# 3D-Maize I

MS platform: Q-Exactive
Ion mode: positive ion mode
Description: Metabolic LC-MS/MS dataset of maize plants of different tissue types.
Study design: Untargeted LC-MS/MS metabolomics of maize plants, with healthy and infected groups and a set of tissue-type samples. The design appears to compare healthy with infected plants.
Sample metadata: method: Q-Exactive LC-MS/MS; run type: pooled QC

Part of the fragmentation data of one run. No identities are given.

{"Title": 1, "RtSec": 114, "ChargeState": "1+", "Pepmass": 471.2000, "mass": [87.045, 124.081, 158.083, 172.097, 173.102, 186.114, 194.080, 240.087, 254.100, 255.105, 390.781, 403.306, 444.934], "ab": [36, 5, 7, 100, 7, 8, 7, 11, 42, 7, 6, 6, 6]}

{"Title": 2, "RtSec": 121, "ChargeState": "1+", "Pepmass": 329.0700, "mass": [174.867, 188.818, 209.246, 238.086, 239.092, 278.782, 282.076, 284.132, 310.108, 311.116, 329.068], "ab": [6, 6, 8, 55, 9, 5, 46, 9, 77, 37, 100]}

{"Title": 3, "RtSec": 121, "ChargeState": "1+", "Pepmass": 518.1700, "mass": [87.045, 158.083, 172.097, 173.103, 240.085, 241.092, 261.709, 301.073, 302.079, 303.077, 440.975], "ab": [20, 22, 97, 9, 50, 8, 5, 100, 9, 5, 6]}

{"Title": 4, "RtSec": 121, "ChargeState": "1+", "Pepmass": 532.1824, "mass": [86.061, 87.045, 146.070, 172.097, 173.103, 186.115, 194.079, 254.100, 255.104, 301.072, 302.081, 462.412], "ab": [2, 26, 1, 100, 10, 5, 9, 66, 8, 31, 3, 1]}

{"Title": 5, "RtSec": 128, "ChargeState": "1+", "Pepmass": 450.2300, "mass": [84.089, 111.045, 122.092, 135.138, 155.072, 173.083, 217.111, 235.063, 245.212, 302.063, 315.001, 389.187, 433.207, 434.217], "ab": [5, 18, 4, 5, 100, 24, 27, 5, 5, 6, 30, 11, 82, 24]}

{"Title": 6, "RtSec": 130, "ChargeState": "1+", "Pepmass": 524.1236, "mass": [86.061, 87.045, 101.060, 158.083, 172.076, 172.097, 173.100, 186.112, 187.117, 194.079, 254.062, 254.100, 255.104, 293.019], "ab": [1, 29, 4, 2, 3, 100, 9, 14, 1, 7, 2, 62, 7, 5]}

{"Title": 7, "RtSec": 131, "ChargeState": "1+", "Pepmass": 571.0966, "mass": [146.069, 226.029, 293.013, 294.017, 301.073, 302.076, 303.076], "ab": [3, 2, 16, 2, 100, 16, 4]}

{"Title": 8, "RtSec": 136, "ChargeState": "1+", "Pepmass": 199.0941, "mass": [84.961, 88.970, 100.076, 106.994, 114.973, 124.995, 125.004, 125.963, 128.951, 130.088, 131.975, 135.945, 146.961, 153.958, 155.977, 158.005, 158.961, 176.015, 176.972, 177.959, 194.946, 199.094], "ab": [5, 15, 18, 9, 11, 5, 32, 12, 100, 11, 7, 34, 96, 27, 15, 13, 37, 5, 16, 10, 5, 39]}

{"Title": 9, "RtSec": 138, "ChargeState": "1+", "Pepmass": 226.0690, "mass": [86.062, 90.977, 105.936, 108.882, 128.952, 146.962, 158.081, 158.965, 159.087, 163.940, 181.951, 186.958, 208.064, 217.826, 226.071], "ab": [8, 41, 2, 2, 3, 2, 100, 2, 9, 15, 17, 4, 2, 2, 3]}

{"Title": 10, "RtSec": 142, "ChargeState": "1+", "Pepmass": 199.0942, "mass": [88.969, 97.939, 100.076, 106.993, 107.952, 125.003, 125.963, 128.951, 130.087, 131.976, 135.945, 146.961, 153.956, 155.022, 155.977, 158.005, 158.961, 176.975, 177.959, 189.998, 196.009, 199.097], "ab": [15, 4, 19, 4, 5, 24, 13, 100, 5, 8, 38, 86, 33, 24, 12, 9, 38, 17, 11, 5, 12, 36]}

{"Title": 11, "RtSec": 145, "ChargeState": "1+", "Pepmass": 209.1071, "mass": [87.045, 89.061, 103.077, 106.067, 117.961, 134.834, 149.062, 151.040, 155.020, 186.988, 187.004, 192.104, 196.009, 203.942, 205.014, 209.107], "ab": [3, 2, 3, 8, 2, 2, 7, 3, 15, 2, 9, 3, 11, 3, 2, 100]}

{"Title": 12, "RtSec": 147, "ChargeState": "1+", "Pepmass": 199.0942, "mass": [88.970, 92.051, 100.076, 106.993, 108.046, 114.973, 125.003, 125.963, 128.951, 131.976, 135.945, 146.961, 153.956, 155.977, 156.013, 158.005, 158.961, 176.974, 177.959, 189.006, 194.947, 199.094], "ab": [14, 9, 16, 10, 18, 12, 29, 11, 100, 8, 39, 79, 28, 13, 29, 8, 38, 15, 13, 18, 9, 46]}

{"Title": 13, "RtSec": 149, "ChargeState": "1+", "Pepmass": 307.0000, "mass": [108.046, 156.013, 231.957, 287.020, 307.003], "ab": [1, 2, 1, 1, 100]}

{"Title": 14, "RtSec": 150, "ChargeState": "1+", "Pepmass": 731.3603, "mass": [79.939, 81.917, 92.050, 108.046, 140.971, 156.011, 158.008, 251.982, 285.021, 286.026, 287.020, 358.988, 359.998, 360.987, 377.008, 379.000, 487.933, 606.990, 626.999], "ab": [3, 3, 5, 21, 3, 100, 4, 4, 59, 4, 23, 37, 4, 26, 16, 6, 4, 6, 6]}

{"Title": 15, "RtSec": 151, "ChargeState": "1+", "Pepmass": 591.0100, "mass": [156.011, 285.026, 307.002, 308.005, 308.967, 308.999, 358.995, 360.992], "ab": [4, 2, 100, 12, 1, 25, 2, 2]}

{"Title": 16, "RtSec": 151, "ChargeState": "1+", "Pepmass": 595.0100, "mass": [83.074, 95.017, 145.071, 147.048, 165.094, 191.075, 196.200, 262.984, 307.007, 308.010, 308.999, 310.008, 311.002, 348.311, 440.208], "ab": [3, 7, 3, 8, 3, 5, 3, 4, 18, 17, 100, 22, 17, 4, 3]}

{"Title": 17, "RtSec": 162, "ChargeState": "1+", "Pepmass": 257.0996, "mass": [86.061, 87.045, 150.986, 155.071, 175.907, 217.991, 234.964, 236.004, 257.099], "ab": [10, 10, 8, 19, 6, 8, 9, 26, 100]}

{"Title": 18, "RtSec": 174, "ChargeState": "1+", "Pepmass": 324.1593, "mass": [84.082, 87.045, 100.943, 217.106, 288.141, 306.116, 306.149, 307.151, 324.162], "ab": [4, 3, 2, 13, 3, 5, 100, 30, 5]}

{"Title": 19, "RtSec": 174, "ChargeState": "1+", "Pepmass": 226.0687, "mass": [80.900, 84.961, 86.061, 87.046, 90.977, 123.946, 128.952, 130.088, 146.963, 158.081, 158.965, 159.086, 162.009, 163.005, 163.943, 181.954, 186.958], "ab": [2, 3, 8, 2, 63, 2, 7, 3, 3, 100, 2, 11, 3, 2, 19, 15, 7]}

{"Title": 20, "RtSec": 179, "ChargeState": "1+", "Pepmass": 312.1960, "mass": [87.045, 103.077, 110.915, 124.087, 126.012, 133.087, 142.007, 189.972, 192.912, 204.044, 205.049, 211.101, 215.034, 220.907, 248.905, 266.914, 294.189, 312.196], "ab": [3, 4, 3, 42, 5, 4, 20, 25, 5, 100, 7, 6, 3, 4, 18, 8, 7, 38]}

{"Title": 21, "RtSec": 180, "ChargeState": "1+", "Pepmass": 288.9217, "mass": [84.961, 87.045, 90.977, 101.061, 172.099, 186.114, 204.035, 220.916, 220.934, 237.911, 266.914, 273.043], "ab": [7, 17, 100, 4, 8, 9, 4, 5, 29, 5, 6, 5]}

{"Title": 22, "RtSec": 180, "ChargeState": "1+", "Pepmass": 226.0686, "mass": [84.961, 86.061, 90.977, 128.952, 130.981, 135.947, 146.963, 158.081, 158.966, 159.086, 163.943, 172.057, 181.124, 181.951, 186.958], "ab": [3, 8, 69, 7, 2, 2, 4, 100, 4, 9, 20, 2, 2, 15, 4]}

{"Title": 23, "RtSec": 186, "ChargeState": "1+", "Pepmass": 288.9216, "mass": [79.893, 83.879, 84.961, 87.046, 90.977, 101.061, 150.058, 156.013, 172.098, 186.114, 220.907, 220.935, 237.912, 266.914, 267.061, 280.716, 286.930], "ab": [4, 4, 8, 18, 100, 7, 5, 4, 14, 11, 4, 33, 6, 6, 8, 6, 4]}

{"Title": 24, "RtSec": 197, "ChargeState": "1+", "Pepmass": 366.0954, "mass": [79.152, 90.978, 112.762, 135.228, 257.754, 366.095], "ab": [4, 21, 4, 4, 4, 100]}

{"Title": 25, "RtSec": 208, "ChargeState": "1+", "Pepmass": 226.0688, "mass": [84.961, 86.061, 90.977, 95.087, 97.066, 103.076, 105.936, 107.086, 117.980, 128.953, 135.118, 146.963, 158.081, 158.965, 159.087, 162.009, 163.005, 163.943, 167.109, 181.953, 186.958, 191.109], "ab": [3, 7, 68, 4, 2, 2, 2, 2, 2, 11, 2, 3, 100, 4, 9, 3, 2, 16, 7, 7, 3, 2]}

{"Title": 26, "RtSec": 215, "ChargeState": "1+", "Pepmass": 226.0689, "mass": [84.961, 85.030, 86.062, 90.977, 97.066, 99.046, 107.050, 109.066, 117.981, 128.952, 146.963, 158.081, 158.966, 159.087, 161.971, 162.009, 163.005, 163.940, 179.108, 181.125, 181.951, 186.958], "ab": [3, 2, 8, 69, 3, 2, 4, 3, 3, 7, 6, 100, 8, 8, 3, 4, 3, 12, 2, 7, 12, 4]}

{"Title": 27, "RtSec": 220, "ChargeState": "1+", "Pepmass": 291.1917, "mass": [86.061, 87.045, 90.978, 101.060, 130.088, 172.097, 173.102, 186.112, 187.117, 207.013, 264.964], "ab": [5, 75, 4, 40, 4, 100, 6, 67, 5, 3, 3]}

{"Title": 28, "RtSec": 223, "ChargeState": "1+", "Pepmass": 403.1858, "mass": [87.045, 208.046, 266.086, 267.088, 284.096, 312.092, 312.128, 313.095, 313.131, 330.097, 331.102, 358.133], "ab": [3, 2, 12, 2, 10, 42, 15, 9, 3, 100, 22, 4]}

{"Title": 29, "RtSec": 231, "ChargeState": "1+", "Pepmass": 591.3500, "mass": [91.056, 92.889, 105.071, 117.071, 155.086, 191.088, 218.111, 233.132, 234.138, 278.162, 278.190, 279.193, 311.844, 361.877, 555.828], "ab": [7, 1, 6, 5, 1, 2, 1, 13, 2, 6, 100, 18, 1, 1, 1]}

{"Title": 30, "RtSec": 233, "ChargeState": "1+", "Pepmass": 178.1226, "mass": [87.045, 88.023, 91.056, 96.939, 102.949, 113.965, 119.049, 120.054, 121.066, 128.952, 132.960, 150.055, 155.977, 159.080, 172.954, 178.125], "ab": [4, 9, 14, 2, 2, 3, 46, 4, 4, 2, 2, 23, 19, 2, 4, 100]}
